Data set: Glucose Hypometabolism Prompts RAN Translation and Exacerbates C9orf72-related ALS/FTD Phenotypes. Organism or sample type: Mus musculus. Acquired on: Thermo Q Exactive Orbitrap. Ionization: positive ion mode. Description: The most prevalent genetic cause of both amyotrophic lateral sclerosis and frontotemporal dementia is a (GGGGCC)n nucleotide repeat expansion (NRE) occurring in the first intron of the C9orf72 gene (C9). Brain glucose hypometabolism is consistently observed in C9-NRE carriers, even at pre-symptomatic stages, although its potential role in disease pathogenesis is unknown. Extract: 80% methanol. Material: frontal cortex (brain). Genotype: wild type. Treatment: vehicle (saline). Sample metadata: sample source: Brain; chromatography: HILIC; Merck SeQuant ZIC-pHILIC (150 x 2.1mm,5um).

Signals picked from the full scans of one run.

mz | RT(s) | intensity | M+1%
106.086 | 473 | 3.8e4 | -
241.079 | 473 | 3.7e4 | -
168.945 | 473 | 2.8e4 | -
601.332 | 473 | 2.6e4 | -
333.967 | 473 | 1.8e4 | -
112.087 | 474 | 3.1e5 | 6
339.132 | 474 | 7.3e4 | -
148.133 | 474 | 6.6e4 | -
284.159 | 474 | 5.1e4 | -
216.122 | 474 | 4.2e4 | -
400.243 | 474 | 3.7e4 | -
246.094 | 474 | 3.6e4 | -
316.952 | 474 | 3.3e4 | -
122.081 | 474 | 2.9e4 | -
100.039 | 474 | 2.9e4 | -
304.165 | 474 | 1.8e4 | -
334.963 | 475 | 5.8e4 | -
228.083 | 475 | 4.4e4 | -
236.037 | 475 | 2.0e4 | -
192.122 | 476 | 8.3e4 | -
135.002 | 476 | 8.2e4 | -
252.015 | 476 | 2.5e4 | -
92.070 | 476 | 2.3e4 | -
274.046 | 476 | 1.9e4 | -
119.081 | 476 | 1.8e4 | -
134.117 | 478 | 1.9e5 | 8
228.097 | 478 | 1.1e5 | -
190.107 | 478 | 1.1e5 | -
117.102 | 478 | 6.8e4 | -
261.180 | 478 | 5.8e4 | -
147.076 | 478 | 4.9e4 | -
170.117 | 478 | 2.8e4 | -
218.936 | 478 | 2.3e4 | -
261.120 | 478 | 2.0e4 | -
184.107 | 478 | 1.8e4 | -
215.138 | 479 | 2.1e5 | -
152.070 | 479 | 1.8e5 | -
151.075 | 479 | 8.8e4 | -
257.099 | 479 | 2.8e4 | -
99.080 | 479 | 1.9e4 | -
213.123 | 480 | 1.9e5 | 13
103.086 | 480 | 1.3e5 | -
131.081 | 480 | 5.8e4 | -
180.101 | 480 | 5.5e4 | -
241.129 | 480 | 2.3e4 | -
257.148 | 480 | 2.2e4 | -
163.125 | 480 | 2.1e4 | -
147.983 | 480 | 1.9e4 | -
217.118 | 481 | 2.0e5 | -
116.065 | 481 | 1.5e5 | -
118.089 | 481 | 7.5e4 | -
100.112 | 481 | 6.6e4 | -
359.227 | 481 | 6.0e4 | -
128.081 | 481 | 4.2e4 | -
362.227 | 481 | 3.6e4 | -
233.112 | 481 | 3.0e4 | -
76.039 | 481 | 2.7e4 | -
149.059 | 481 | 2.4e4 | -
320.038 | 481 | 2.3e4 | -
383.216 | 481 | 2.0e4 | -
191.163 | 481 | 1.9e4 | -
167.117 | 481 | 1.8e4 | -
182.092 | 481 | 1.8e4 | -
287.116 | 483 | 1.3e5 | -
166.072 | 483 | 9.8e4 | -
188.054 | 483 | 3.5e4 | -
275.159 | 483 | 3.4e4 | -
290.268 | 483 | 3.0e4 | -
228.195 | 483 | 2.9e4 | -
158.165 | 483 | 2.6e4 | -
684.200 | 483 | 2.3e4 | -
244.052 | 483 | 2.2e4 | -
605.828 | 483 | 2.0e4 | 76
76.076 | 483 | 2.0e4 | -
178.035 | 483 | 1.8e4 | -
116.065 | 484 | 3.3e5 | -
214.090 | 484 | 1.2e5 | -
162.050 | 484 | 9.9e4 | -
119.083 | 484 | 7.1e4 | -
141.102 | 484 | 5.4e4 | -
116.062 | 484 | 4.7e4 | -
134.060 | 484 | 3.4e4 | -
172.096 | 484 | 3.1e4 | -
198.078 | 484 | 3.1e4 | -
271.053 | 484 | 3.0e4 | -
337.159 | 484 | 2.5e4 | -
96.080 | 484 | 2.2e4 | -
121.064 | 484 | 2.0e4 | -
116.077 | 485 | 1.3e5 | -
116.062 | 485 | 9.6e4 | -
220.070 | 485 | 9.1e4 | -
169.097 | 485 | 4.8e4 | -
276.065 | 485 | 4.7e4 | -
279.062 | 485 | 3.6e4 | -
242.052 | 485 | 3.1e4 | -
175.118 | 485 | 2.9e4 | -
397.254 | 485 | 2.6e4 | -
119.016 | 485 | 2.5e4 | -
163.126 | 485 | 2.3e4 | -
214.144 | 485 | 2.3e4 | -
199.085 | 485 | 2.1e4 | -
147.055 | 485 | 2.1e4 | -
248.163 | 485 | 1.9e4 | -
327.157 | 486 | 2.7e5 | 11
219.018 | 486 | 1.5e5 | -
245.160 | 486 | 1.4e5 | -
302.206 | 486 | 1.3e5 | -
205.118 | 486 | 9.1e4 | -
184.096 | 486 | 8.0e4 | -
142.086 | 486 | 4.7e4 | -
156.101 | 486 | 4.3e4 | -
252.143 | 486 | 3.7e4 | -
153.065 | 486 | 3.5e4 | -
267.133 | 486 | 2.9e4 | -
201.060 | 486 | 2.2e4 | -
611.182 | 486 | 2.2e4 | -
152.047 | 486 | 2.0e4 | -
117.067 | 487 | 3.2e5 | 8
231.133 | 487 | 2.0e5 | -
160.034 | 487 | 1.8e5 | -
113.071 | 487 | 1.5e5 | -
221.016 | 487 | 6.8e4 | -
139.086 | 487 | 5.2e4 | -
315.091 | 487 | 4.1e4 | -
127.050 | 487 | 3.8e4 | -
277.046 | 487 | 3.7e4 | -
285.094 | 487 | 3.2e4 | -
132.065 | 487 | 3.1e4 | -
498.279 | 487 | 3.0e4 | -
589.170 | 487 | 2.8e4 | -
242.037 | 487 | 2.6e4 | -
153.053 | 487 | 2.6e4 | -
134.071 | 487 | 2.6e4 | -
168.076 | 487 | 2.5e4 | -
94.065 | 489 | 2.8e5 | -
217.154 | 489 | 2.3e5 | 13
347.106 | 489 | 1.9e5 | 18
328.061 | 489 | 1.1e5 | -
161.107 | 489 | 9.7e4 | -
255.064 | 489 | 9.5e4 | -
182.031 | 489 | 9.2e4 | -
399.161 | 489 | 7.8e4 | -
183.061 | 489 | 4.7e4 | -
277.136 | 489 | 4.7e4 | -
239.087 | 489 | 3.6e4 | -
196.003 | 489 | 2.9e4 | -
240.108 | 489 | 2.8e4 | -
198.127 | 489 | 2.4e4 | -
164.070 | 489 | 2.1e4 | -
206.077 | 490 | 2.9e5 | -
163.053 | 490 | 1.6e5 | -
137.070 | 490 | 1.3e5 | -
334.159 | 490 | 1.2e5 | -
158.092 | 490 | 8.9e4 | -
173.091 | 490 | 4.6e4 | -
198.025 | 490 | 4.3e4 | -
133.076 | 490 | 3.3e4 | -
200.026 | 490 | 3.0e4 | -
321.912 | 490 | 2.3e4 | -
176.164 | 490 | 2.3e4 | -
261.069 | 490 | 2.0e4 | -
182.084 | 491 | 1.2e5 | -
242.149 | 491 | 1.1e5 | -
342.151 | 491 | 7.5e4 | -
171.089 | 491 | 3.7e4 | -
194.047 | 491 | 3.5e4 | -
140.081 | 491 | 3.4e4 | -
277.149 | 491 | 3.2e4 | -
157.076 | 491 | 3.0e4 | -
232.168 | 491 | 2.6e4 | -
153.040 | 491 | 2.4e4 | -
164.091 | 492 | 1.3e5 | -
140.001 | 492 | 1.1e5 | -
257.052 | 492 | 5.6e4 | -
710.134 | 492 | 4.1e4 | -
184.060 | 492 | 4.0e4 | -
385.218 | 492 | 2.9e4 | -
134.081 | 492 | 2.7e4 | -
116.059 | 492 | 2.5e4 | -
173.078 | 492 | 2.3e4 | -
213.159 | 492 | 2.0e4 | -
688.154 | 494 | 2.2e5 | 26
226.090 | 494 | 5.1e4 | -
208.074 | 494 | 4.6e4 | -
185.021 | 494 | 4.3e4 | -
97.039 | 494 | 2.9e4 | -
202.070 | 494 | 2.4e4 | -
106.971 | 494 | 2.4e4 | -
537.164 | 494 | 2.3e4 | -
161.091 | 495 | 4.9e4 | -
135.055 | 495 | 3.6e4 | -
206.027 | 495 | 3.5e4 | -
354.283 | 495 | 2.6e4 | -
153.077 | 495 | 2.5e4 | -
206.102 | 495 | 2.1e4 | -
193.143 | 495 | 1.9e4 | -
359.102 | 496 | 1.2e5 | -
263.060 | 496 | 4.9e4 | -
186.073 | 496 | 3.3e4 | -
393.167 | 496 | 3.3e4 | -
